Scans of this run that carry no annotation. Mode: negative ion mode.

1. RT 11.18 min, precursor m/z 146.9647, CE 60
mz: [61.9869]
relInt: [999]

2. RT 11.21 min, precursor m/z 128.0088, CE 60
mz: [50.7986, 51.7952, 73.6834, 76.0484, 85.1421]
relInt: [817, 781, 956, 849, 999]

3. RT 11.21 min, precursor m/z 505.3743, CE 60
mz: [136.9149, 233.2897, 334.0344, 443.4240]
relInt: [704, 744, 999, 805]

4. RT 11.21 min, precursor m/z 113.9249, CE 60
mz: [97.9298, 113.9248]
relInt: [999, 210]

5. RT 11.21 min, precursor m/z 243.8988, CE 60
mz: [56.3561, 61.9869, 92.3415, 99.9243, 119.9225]
relInt: [21, 999, 36, 32, 32]

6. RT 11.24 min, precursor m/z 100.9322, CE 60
mz: [99.9243, 100.9245, 100.9321, 100.9593]
relInt: [999, 82, 62, 15]

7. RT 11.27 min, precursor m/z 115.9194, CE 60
mz: [99.9243, 100.9244, 115.9193]
relInt: [999, 72, 122]

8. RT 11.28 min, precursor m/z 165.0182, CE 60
mz: [66.0082, 92.3451]
relInt: [254, 999]

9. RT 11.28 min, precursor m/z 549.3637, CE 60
mz: [59.0124, 59.9045, 119.1145, 171.1933, 273.3155, 305.3098, 344.0556, 405.4872, 521.1972]
relInt: [999, 520, 683, 788, 704, 712, 725, 662, 750]

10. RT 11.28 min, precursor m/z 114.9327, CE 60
mz: [97.9297, 99.9243]
relInt: [42, 999]

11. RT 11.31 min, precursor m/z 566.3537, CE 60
mz: [61.9869, 84.4306, 264.9846, 387.7404]
relInt: [999, 39, 36, 37]

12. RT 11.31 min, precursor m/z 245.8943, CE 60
mz: [51.9409, 61.9869, 73.6547, 81.6751, 93.4354, 133.6227, 157.5629, 187.6130, 236.9865]
relInt: [40, 999, 42, 39, 39, 55, 39, 38, 43]

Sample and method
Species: Rattus norvegicus
Instrument: Thermo Q Exactive Orbitrap
Health: CCl4-induced liver fibrosis
Dose: 100 mg/kg body weight
Material: feces
Time: 2 weeks
Sample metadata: concentration: 100 mg/kg (body weight)
Study: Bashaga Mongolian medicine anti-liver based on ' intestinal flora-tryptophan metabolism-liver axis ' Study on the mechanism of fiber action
